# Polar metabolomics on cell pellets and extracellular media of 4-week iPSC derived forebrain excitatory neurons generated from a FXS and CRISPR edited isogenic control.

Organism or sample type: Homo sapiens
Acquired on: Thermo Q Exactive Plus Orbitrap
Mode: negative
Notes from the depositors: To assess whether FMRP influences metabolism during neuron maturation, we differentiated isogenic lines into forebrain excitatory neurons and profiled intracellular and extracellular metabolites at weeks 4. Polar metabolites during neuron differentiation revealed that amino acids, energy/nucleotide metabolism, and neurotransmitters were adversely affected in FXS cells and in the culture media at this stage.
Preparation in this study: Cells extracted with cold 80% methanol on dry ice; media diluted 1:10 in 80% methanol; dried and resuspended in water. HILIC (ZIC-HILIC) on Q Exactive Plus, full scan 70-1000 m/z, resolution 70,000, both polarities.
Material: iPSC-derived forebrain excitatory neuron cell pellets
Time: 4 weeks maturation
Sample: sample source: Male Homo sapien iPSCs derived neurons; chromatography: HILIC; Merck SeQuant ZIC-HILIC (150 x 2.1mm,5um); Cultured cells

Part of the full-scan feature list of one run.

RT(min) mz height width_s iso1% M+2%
9.59 409.146 1.3e5 20 28 -
9.59 349.022 1.1e5 13 8 -
9.59 108.038 8.6e4 10 - -
9.59 296.978 5.4e4 13 - -
9.60 222.063 1.8e5 16 - -
9.62 236.903 4.0e5 24 - -
9.62 561.144 9.3e4 17 - -
9.62 183.974 8.0e4 12 - -
9.62 394.847 6.1e4 39 - -
9.62 395.064 9.0e4 10 23 -
9.62 387.118 7.9e4 16 10 -
9.62 311.981 6.2e4 16 - -
9.64 96.976 1.5e5 13 - -
9.64 196.894 8.1e4 58 - -
9.67 148.051 4.4e5 17 - -
9.67 157.051 4.2e5 6 - -
9.67 134.035 3.8e5 16 - -
9.67 92.024 3.7e5 16 - -
9.67 136.050 3.6e5 9 - -
9.67 130.040 3.6e5 14 - -
9.67 171.067 3.0e5 16 - -
9.67 312.978 2.7e5 13 12 -
9.67 90.008 2.7e5 6 - -
9.67 175.062 2.5e5 10 - -
9.67 150.066 2.5e5 16 - -
9.67 147.067 2.4e5 6 - -
9.67 189.078 2.2e5 12 - -
9.67 107.024 2.2e5 6 - -
9.67 108.019 2.1e5 6 - -
9.67 93.008 2.0e5 4 - -
9.67 160.051 1.6e5 6 - -
9.67 173.046 1.4e5 4 - -
9.67 172.062 1.4e5 4 - -
9.67 387.010 1.2e5 13 6 -
9.67 173.082 1.2e5 19 - -
9.67 116.024 1.1e5 4 - -
9.67 216.089 1.1e5 4 - -
9.67 119.024 1.1e5 12 - -
9.67 201.078 1.1e5 4 - -
9.67 190.073 1.0e5 10 - -
9.67 164.046 1.0e5 14 - -
9.67 138.030 9.6e4 12 - -
9.67 96.055 9.4e4 20 - -
9.67 158.046 9.3e4 6 - -
9.67 123.019 8.6e4 16 - -
9.67 188.057 8.5e4 6 - -
9.67 135.023 8.3e4 9 - -
9.67 134.071 8.0e4 16 - -
9.67 152.046 7.9e4 12 - -
9.67 137.035 7.7e4 7 - -
9.67 135.033 7.6e4 20 - -
9.67 212.094 7.5e4 9 - -
9.67 89.013 7.3e4 6 - -
9.67 96.999 7.2e4 9 - -
9.67 200.094 6.9e4 6 - -
9.67 241.059 6.6e4 14 - -
9.67 278.976 6.4e4 19 - -
9.67 166.061 6.2e4 6 - -
9.67 120.019 5.5e4 6 - -
9.67 237.090 5.5e4 7 - -
9.67 267.100 5.3e4 4 - -
9.67 289.033 5.2e5 16 8 -
9.69 560.141 4.3e5 18 - -
9.69 185.111 6.7e4 25 - -
9.69 208.097 5.9e4 16 - -
9.69 141.091 5.5e4 38 - -
9.71 304.992 5.9e4 18 - -
9.71 182.012 5.4e4 13 - -
9.74 422.027 1.8e5 13 - -
9.74 293.990 9.2e4 20 - -
9.76 152.985 4.4e5 17 - -
9.76 279.567 6.4e4 13 42 -
9.76 203.067 6.0e4 13 - -
9.79 127.075 5.8e4 108 - -
9.79 391.967 9.8e4 19 - -
9.81 184.001 2.1e5 19 - -
9.81 208.018 1.5e5 23 - -
9.81 263.977 1.3e5 16 - -
9.81 96.965 1.0e5 13 - -
9.81 135.034 9.4e4 16 - -
9.81 135.024 9.1e4 12 - -
9.81 723.913 7.6e4 23 - -
9.83 121.028 4.0e5 77 - -
9.83 328.937 1.6e5 17 8 -
9.83 529.956 1.3e5 16 18 -
9.83 264.474 1.1e5 7 - -
9.83 346.948 9.3e4 21 - -
9.83 114.018 9.1e4 23 - -
9.84 625.936 8.9e4 17 - -
9.84 603.966 8.0e4 24 14 -
9.86 263.476 5.0e5 20 - -
9.86 75.007 4.7e5 81 - -
9.86 131.035 3.5e5 10 - -
9.86 545.969 1.7e5 14 - -
9.86 566.052 1.4e5 17 - -
9.86 184.062 1.0e5 16 - -
9.86 213.089 7.3e4 13 - -
9.86 188.057 7.1e4 9 - -
9.86 174.078 5.5e4 7 - -
9.86 140.045 5.3e4 7 - -
9.86 158.035 5.3e4 9 - -
9.86 226.073 5.3e4 4 - -
9.86 402.995 2.6e5 25 14 -
9.88 528.960 2.0e5 19 - -
9.93 214.073 7.8e4 9 - -
9.93 204.089 6.0e4 19 - -
9.93 338.989 5.6e4 13 - -
9.93 191.093 5.6e4 7 - -
9.94 625.948 1.3e5 25 - -
9.95 189.051 2.0e5 19 - -
9.95 317.099 1.1e5 12 8 -
9.95 362.051 9.5e4 15 - -
9.95 289.116 9.4e4 12 - -
9.98 241.012 2.5e5 13 - -
10.03 131.035 5.0e5 4 - -
10.03 122.035 4.4e5 6 - -
10.03 121.051 3.7e5 16 - -
10.03 136.051 3.0e5 20 - -
10.03 159.067 2.9e5 6 - -
10.03 96.008 2.4e5 20 - -
10.03 90.008 2.4e5 16 - -
10.03 186.078 2.3e5 6 - -
10.03 175.062 2.2e5 6 - -
10.03 184.985 1.9e5 29 - -
10.03 93.008 1.9e5 6 - -
10.03 172.062 1.8e5 6 - -
10.03 144.056 1.7e5 6 - -
10.03 149.046 1.6e5 6 - -
10.03 187.062 1.6e5 6 - -
10.03 146.071 1.6e5 6 - -
10.03 198.078 1.6e5 6 - -
10.03 160.051 1.6e5 6 - -
10.03 133.040 1.5e5 6 - -
10.03 119.024 1.5e5 6 - -
10.03 146.035 1.4e5 16 - -
10.03 96.976 1.2e5 10 - -
10.03 114.018 1.1e5 22 - -
10.03 216.089 1.1e5 4 - -
10.03 210.078 1.1e5 6 - -
10.03 228.089 1.0e5 4 - -
10.03 150.030 9.5e4 6 - -
10.03 545.103 9.4e4 13 - -
10.03 123.019 8.9e4 6 - -
10.03 178.061 8.6e4 6 - -
10.03 166.061 8.4e4 7 - -
10.03 225.089 8.2e4 4 - -
10.03 135.049 8.1e4 46 - -
10.03 200.094 7.8e4 15 - -
10.03 176.046 7.0e4 4 - -
10.03 138.030 7.0e4 6 - -
10.03 174.066 6.9e4 15 - -
10.03 199.062 6.7e4 7 - -
10.03 196.062 6.6e4 16 - -
10.03 158.071 6.3e4 6 - -
10.03 135.019 6.2e4 15 - -
10.03 164.082 6.0e4 15 - -
10.03 240.089 5.6e4 4 - -
10.03 230.104 5.3e4 4 - -
10.03 243.100 5.3e4 4 - -
10.03 159.030 5.2e4 10 - -
10.05 74.023 4.9e5 17 - -
10.05 98.023 4.5e5 28 - -
10.05 259.023 2.6e5 20 11 -
10.05 124.050 2.2e5 39 - -
10.05 137.035 1.3e5 16 - -
10.05 152.046 8.7e4 19 - -
10.05 357.000 7.0e4 13 - -
10.08 84.008 2.8e5 158 - -
10.10 426.085 8.5e4 16 - -
10.10 303.098 5.3e4 19 - -
10.15 425.081 4.7e5 17 - -
10.15 75.007 3.9e5 12 - -
10.15 131.035 2.2e5 4 - -
10.15 615.260 2.0e5 22 35 -
10.15 136.050 1.9e5 7 - -
10.15 489.077 1.1e5 13 - -
10.15 93.008 1.0e5 6 - -
10.15 137.034 9.0e4 6 - -
10.15 116.024 6.9e4 7 - -
10.15 226.036 6.8e4 17 - -
10.15 146.035 6.7e4 6 - -
10.15 429.088 1.9e5 16 - -
10.15 601.245 8.4e4 20 35 -
10.15 643.292 7.8e4 25 39 -
10.15 569.239 7.5e4 26 - -
10.15 630.279 6.8e4 23 22 -
10.15 241.083 6.1e4 24 - -
10.17 151.037 2.4e5 15 - -
10.17 130.032 1.3e5 13 - -
10.17 156.066 7.5e4 69 - -
10.17 155.045 6.9e4 28 - -
10.17 88.003 5.2e4 73 - -
10.18 325.066 2.0e5 11 13 -
10.18 607.175 2.0e5 8 25 11
10.18 439.103 6.0e4 15 - -
10.20 443.017 3.2e5 15 13 15
10.20 461.028 2.9e5 16 17 3
10.20 629.276 1.9e5 23 - -
10.20 287.078 8.5e4 15 - -
10.20 521.021 8.2e4 13 - -
